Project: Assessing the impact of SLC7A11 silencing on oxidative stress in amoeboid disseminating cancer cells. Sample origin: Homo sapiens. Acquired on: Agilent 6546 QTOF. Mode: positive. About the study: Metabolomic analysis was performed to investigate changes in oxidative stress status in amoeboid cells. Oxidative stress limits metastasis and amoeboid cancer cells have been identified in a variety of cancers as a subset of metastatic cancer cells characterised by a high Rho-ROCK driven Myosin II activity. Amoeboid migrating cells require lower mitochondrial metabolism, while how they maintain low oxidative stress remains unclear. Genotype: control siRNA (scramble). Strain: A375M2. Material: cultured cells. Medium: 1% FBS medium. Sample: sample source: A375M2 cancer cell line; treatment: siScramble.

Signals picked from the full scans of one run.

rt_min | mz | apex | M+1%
4.37 | 453.317 | 6.2e3 | -
4.37 | 405.026 | 6.0e3 | 44
4.37 | 336.933 | 5.8e3 | -
4.37 | 236.987 | 5.4e3 | -
4.37 | 296.940 | 4.9e3 | -
4.39 | 363.968 | 7.9e3 | -
4.39 | 172.040 | 7.5e3 | -
4.39 | 105.000 | 7.3e3 | -
4.39 | 106.064 | 6.0e3 | -
4.39 | 336.929 | 6.0e3 | -
4.39 | 380.908 | 5.4e3 | -
4.39 | 304.015 | 5.3e3 | -
4.39 | 183.112 | 5.3e3 | -
4.39 | 156.076 | 4.9e3 | -
4.39 | 240.921 | 4.7e3 | -
4.41 | 346.990 | 2.4e4 | 12
4.41 | 283.212 | 1.8e4 | 24
4.41 | 124.075 | 1.7e4 | -
4.41 | 241.154 | 8.9e3 | 18
4.41 | 158.153 | 7.6e3 | -
4.41 | 202.180 | 5.0e3 | -
4.42 | 396.896 | 1.1e4 | -
4.42 | 258.979 | 7.5e3 | -
4.42 | 368.972 | 6.1e3 | -
4.42 | 136.024 | 5.5e3 | -
4.42 | 428.839 | 4.9e3 | -
4.44 | 236.997 | 2.4e4 | -
4.44 | 444.891 | 1.1e4 | -
4.44 | 434.941 | 1.0e4 | -
4.44 | 111.007 | 9.5e3 | -
4.44 | 230.981 | 8.8e3 | -
4.44 | 230.990 | 7.5e3 | -
4.44 | 456.923 | 7.1e3 | -
4.44 | 407.040 | 5.7e3 | -
4.44 | 132.987 | 5.0e3 | -
4.44 | 412.948 | 4.8e3 | -
4.44 | 642.931 | 4.8e3 | -
4.44 | 126.970 | 4.6e3 | -
4.46 | 428.925 | 2.0e4 | 13
4.46 | 169.096 | 1.2e4 | 19
4.46 | 390.966 | 1.1e4 | 23
4.46 | 423.007 | 1.1e4 | -
4.46 | 139.002 | 9.7e3 | -
4.46 | 481.041 | 8.4e3 | -
4.46 | 124.990 | 7.8e3 | -
4.46 | 582.907 | 7.7e3 | -
4.46 | 444.989 | 5.6e3 | -
4.46 | 412.955 | 4.9e3 | -
4.46 | 604.881 | 4.6e3 | -
4.47 | 138.066 | 9.3e3 | -
4.47 | 450.907 | 8.6e3 | -
4.47 | 363.091 | 8.0e3 | -
4.47 | 626.869 | 5.0e3 | -
4.49 | 470.994 | 4.7e3 | -
4.51 | 258.109 | 1.6e4 | 12
4.51 | 236.909 | 5.1e3 | -
4.51 | 492.978 | 4.8e3 | -
4.56 | 195.112 | 9.0e3 | -
4.56 | 594.837 | 4.5e3 | -
4.57 | 486.960 | 9.6e3 | -
4.57 | 295.044 | 5.0e3 | -
4.61 | 273.038 | 1.3e4 | 30
4.62 | 464.979 | 1.6e4 | 16
4.62 | 152.037 | 1.2e4 | -
4.64 | 289.026 | 6.5e3 | -
4.66 | 271.212 | 6.5e3 | -
4.66 | 296.035 | 5.1e3 | -
4.66 | 654.769 | 5.0e3 | -
4.69 | 196.916 | 8.7e3 | -
4.71 | 328.269 | 5.8e3 | -
4.71 | 274.053 | 5.8e3 | -
4.72 | 129.138 | 7.3e3 | -
4.74 | 217.013 | 5.6e3 | -
4.76 | 449.002 | 4.8e3 | -
4.77 | 252.864 | 7.9e3 | -
4.77 | 280.091 | 5.3e3 | -
4.79 | 387.923 | 4.8e3 | -
4.79 | 541.902 | 4.5e3 | -
4.81 | 167.996 | 1.3e4 | -
4.81 | 365.941 | 1.1e4 | -
4.81 | 212.879 | 5.6e3 | -
4.82 | 140.001 | 1.0e4 | -
4.82 | 327.982 | 8.0e3 | 26
4.84 | 152.031 | 2.4e4 | -
4.84 | 174.013 | 7.1e3 | -
4.84 | 198.024 | 5.9e3 | -
4.84 | 418.057 | 4.5e3 | -
4.86 | 381.906 | 8.6e3 | -
4.86 | 519.923 | 7.3e3 | -
4.86 | 943.987 | 4.7e3 | -
4.86 | 557.869 | 4.7e3 | -
4.86 | 202.090 | 4.5e3 | -
4.87 | 281.073 | 4.5e3 | -
4.87 | 642.744 | 4.5e3 | -
4.89 | 121.991 | 1.0e4 | -
4.91 | 214.001 | 5.6e3 | -
4.92 | 245.050 | 7.7e3 | -
4.94 | 626.770 | 6.0e3 | -
4.94 | 252.073 | 4.6e3 | -
4.96 | 648.745 | 5.2e3 | -
5.01 | 394.852 | 5.7e3 | -
5.02 | 136.061 | 1.8e4 | -
5.02 | 348.069 | 1.3e4 | -
5.02 | 123.055 | 9.1e3 | -
5.02 | 112.050 | 6.3e3 | -
5.02 | 152.056 | 5.0e3 | -
5.02 | 552.855 | 4.9e3 | -
5.04 | 484.275 | 1.3e4 | 27
5.04 | 340.270 | 1.2e4 | -
5.06 | 170.080 | 1.7e4 | -
5.06 | 414.996 | 1.3e4 | 12
5.06 | 348.913 | 5.2e3 | -
5.07 | 304.948 | 1.5e4 | -
5.07 | 288.971 | 6.4e3 | -
5.07 | 590.958 | 5.0e3 | -
5.09 | 342.896 | 1.1e4 | -
5.09 | 326.930 | 1.0e4 | -
5.09 | 128.986 | 7.3e3 | -
5.09 | 281.123 | 6.2e3 | 21
5.09 | 176.979 | 5.9e3 | -
5.09 | 127.062 | 5.7e3 | -
5.09 | 239.033 | 5.3e3 | -
5.11 | 436.978 | 5.5e3 | -
5.12 | 406.853 | 5.8e3 | -
5.12 | 352.911 | 5.0e3 | -
5.14 | 198.036 | 1.5e4 | -
5.14 | 389.965 | 9.5e3 | -
5.16 | 411.946 | 5.5e3 | -
5.19 | 396.884 | 7.9e3 | -
5.21 | 376.904 | 6.3e3 | -
5.21 | 236.909 | 5.8e3 | -
5.23 | 121.050 | 1.5e4 | -
5.24 | 414.849 | 5.0e3 | -
5.28 | 150.056 | 1.0e4 | 14
5.28 | 145.049 | 1.0e4 | -
5.31 | 144.101 | 9.7e3 | -
5.38 | 272.159 | 9.7e3 | 19
5.38 | 923.008 | 5.2e3 | -
5.38 | 550.866 | 4.7e3 | -
5.38 | 594.818 | 4.6e3 | -
5.39 | 133.031 | 1.2e4 | -
5.39 | 102.054 | 8.4e3 | -
5.39 | 104.052 | 8.2e3 | -
5.39 | 354.886 | 5.8e3 | -
5.39 | 544.837 | 5.6e3 | -
5.39 | 182.963 | 5.5e3 | -
5.39 | 160.981 | 4.7e3 | -
5.41 | 368.875 | 2.3e4 | 10
5.41 | 352.907 | 2.2e4 | 11
5.41 | 314.950 | 1.1e4 | -
5.41 | 270.975 | 9.8e3 | -
5.41 | 136.024 | 8.1e3 | -
5.41 | 209.128 | 5.5e3 | -
5.41 | 336.932 | 4.6e3 | -
5.43 | 143.081 | 1.1e4 | -
5.43 | 143.117 | 8.5e3 | -
5.46 | 101.070 | 7.7e3 | -
5.46 | 590.802 | 5.4e3 | -
5.46 | 786.766 | 4.7e3 | -
5.48 | 129.102 | 2.4e4 | 11
5.48 | 153.102 | 6.2e3 | -
5.48 | 764.784 | 5.8e3 | -
5.49 | 270.874 | 5.6e3 | -
5.49 | 764.773 | 4.9e3 | -
5.51 | 414.840 | 8.4e3 | -
5.51 | 171.121 | 5.8e3 | -
5.53 | 922.006 | 1.9e4 | -
5.54 | 396.891 | 8.3e3 | -
5.56 | 233.890 | 5.0e3 | -
5.56 | 356.892 | 4.8e3 | -
5.58 | 212.053 | 8.3e3 | -
5.58 | 174.877 | 5.2e3 | -
5.58 | 200.900 | 4.7e3 | -
5.61 | 566.844 | 1.5e4 | -
5.61 | 604.791 | 1.0e4 | -
5.61 | 780.753 | 5.6e3 | -
5.63 | 802.732 | 5.1e3 | -
5.64 | 300.177 | 7.1e3 | -
5.66 | 236.909 | 6.0e3 | -
5.68 | 200.937 | 6.6e3 | -
5.68 | 943.986 | 5.2e3 | -
5.69 | 278.905 | 7.6e3 | -
5.69 | 320.851 | 4.8e3 | -
5.73 | 117.931 | 1.2e4 | -
5.73 | 642.737 | 5.8e3 | -
5.76 | 253.078 | 1.5e4 | -
5.76 | 231.097 | 9.5e3 | -
5.78 | 372.870 | 1.2e4 | -
5.78 | 360.024 | 5.2e3 | -
5.79 | 224.886 | 5.6e3 | -
5.79 | 670.737 | 4.5e3 | -
5.81 | 295.032 | 1.5e4 | -
5.83 | 464.979 | 1.3e4 | 15
5.83 | 273.038 | 1.0e4 | -
5.83 | 394.851 | 6.5e3 | -
5.84 | 486.959 | 6.4e3 | -
5.86 | 152.037 | 9.2e3 | -
5.86 | 345.061 | 8.9e3 | -
5.88 | 450.810 | 9.6e3 | -
5.88 | 129.138 | 6.9e3 | -
